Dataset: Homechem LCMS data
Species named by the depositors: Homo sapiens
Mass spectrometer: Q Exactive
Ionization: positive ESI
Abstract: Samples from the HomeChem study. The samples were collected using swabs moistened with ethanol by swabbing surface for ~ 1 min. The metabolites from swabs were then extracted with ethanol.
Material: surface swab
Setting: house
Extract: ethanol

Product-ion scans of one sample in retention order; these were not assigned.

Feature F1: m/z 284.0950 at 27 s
m/z 240.108, I 6
m/z 238.108, I 5
m/z 194.081, I 6
m/z 184.074, I 6
m/z 153.040, I 3
m/z 152.057, I 100
m/z 104.107, I 3
m/z 87.044, I 4

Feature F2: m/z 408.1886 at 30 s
m/z 390.190, I 40
m/z 315.146, I 18
m/z 254.138, I 12
m/z 224.127, I 18
m/z 220.133, I 23
m/z 211.096, I 40
m/z 210.112, I 100
m/z 193.109, I 56
m/z 192.101, I 15
m/z 181.086, I 38
m/z 180.102, I 25
m/z 167.070, I 97
m/z 162.091, I 35
m/z 137.060, I 31

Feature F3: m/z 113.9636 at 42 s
m/z 113.964, I 36
m/z 108.958, I 22
m/z 90.948, I 100

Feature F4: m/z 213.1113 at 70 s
m/z 213.110, I 100
m/z 195.101, I 15
m/z 177.091, I 5
m/z 169.086, I 9
m/z 167.070, I 4
m/z 167.033, I 6
m/z 153.091, I 12
m/z 151.075, I 6
m/z 149.096, I 7
m/z 125.059, I 4
m/z 111.081, I 15
m/z 109.065, I 4
m/z 107.086, I 4
m/z 107.049, I 4

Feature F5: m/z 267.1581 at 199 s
m/z 267.157, I 100
m/z 249.148, I 35
m/z 231.138, I 16
m/z 209.117, I 16
m/z 191.107, I 17
m/z 189.127, I 19
m/z 181.122, I 20
m/z 145.101, I 15
m/z 125.096, I 16
m/z 123.080, I 19
m/z 119.086, I 16
m/z 107.085, I 17
m/z 99.044, I 24
m/z 97.065, I 17

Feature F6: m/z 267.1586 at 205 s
m/z 267.157, I 100
m/z 249.148, I 27
m/z 231.138, I 17
m/z 209.117, I 20
m/z 191.106, I 18
m/z 151.075, I 26
m/z 139.075, I 21
m/z 123.080, I 18
m/z 121.101, I 16
m/z 111.080, I 16
m/z 109.065, I 19
m/z 99.044, I 31
m/z 95.085, I 15
m/z 93.070, I 16

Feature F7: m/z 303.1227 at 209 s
m/z 303.120, I 69
m/z 215.128, I 100
m/z 211.076, I 15
m/z 197.117, I 35
m/z 183.080, I 18
m/z 157.101, I 15
m/z 151.039, I 15
m/z 137.060, I 47
m/z 135.080, I 23
m/z 125.096, I 17
m/z 109.065, I 16
m/z 107.086, I 22
m/z 99.044, I 52
m/z 97.101, I 26

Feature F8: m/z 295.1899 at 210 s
m/z 295.188, I 100
m/z 277.179, I 32
m/z 209.117, I 25
m/z 167.107, I 27
m/z 153.091, I 18
m/z 151.112, I 17
m/z 149.096, I 18
m/z 127.075, I 16
m/z 125.096, I 18
m/z 125.060, I 17
m/z 111.080, I 16
m/z 107.086, I 17
m/z 99.044, I 18
m/z 95.086, I 17

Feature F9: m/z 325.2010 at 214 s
m/z 325.199, I 100
m/z 307.189, I 6
m/z 209.115, I 11
m/z 181.049, I 7
m/z 135.081, I 6
m/z 127.111, I 9
m/z 125.096, I 9
m/z 123.080, I 10
m/z 107.086, I 8
m/z 107.049, I 6
m/z 99.044, I 10
m/z 97.065, I 6
m/z 95.049, I 7
m/z 93.070, I 7

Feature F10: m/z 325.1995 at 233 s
m/z 325.198, I 100
m/z 149.097, I 8
m/z 137.096, I 8
m/z 123.080, I 9
m/z 119.086, I 8
m/z 109.101, I 9
m/z 109.065, I 11
m/z 107.085, I 10
m/z 99.044, I 20
m/z 97.065, I 8
m/z 95.086, I 15
m/z 93.070, I 10
m/z 83.049, I 8
m/z 81.070, I 10

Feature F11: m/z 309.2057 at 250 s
m/z 309.203, I 100
m/z 291.194, I 18
m/z 273.185, I 9
m/z 151.112, I 13
m/z 149.096, I 11
m/z 125.096, I 15
m/z 123.081, I 13
m/z 109.065, I 10
m/z 107.086, I 13
m/z 99.080, I 10
m/z 99.044, I 13
m/z 95.086, I 10
m/z 93.070, I 13
m/z 81.070, I 10

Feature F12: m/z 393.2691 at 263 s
m/z 393.264, I 100
m/z 233.114, I 21
m/z 205.123, I 27
m/z 145.101, I 20
m/z 135.080, I 20
m/z 133.101, I 20
m/z 127.112, I 28
m/z 125.096, I 29
m/z 123.080, I 26
m/z 119.085, I 21
m/z 109.065, I 24
m/z 107.086, I 22
m/z 99.044, I 32
m/z 93.070, I 22
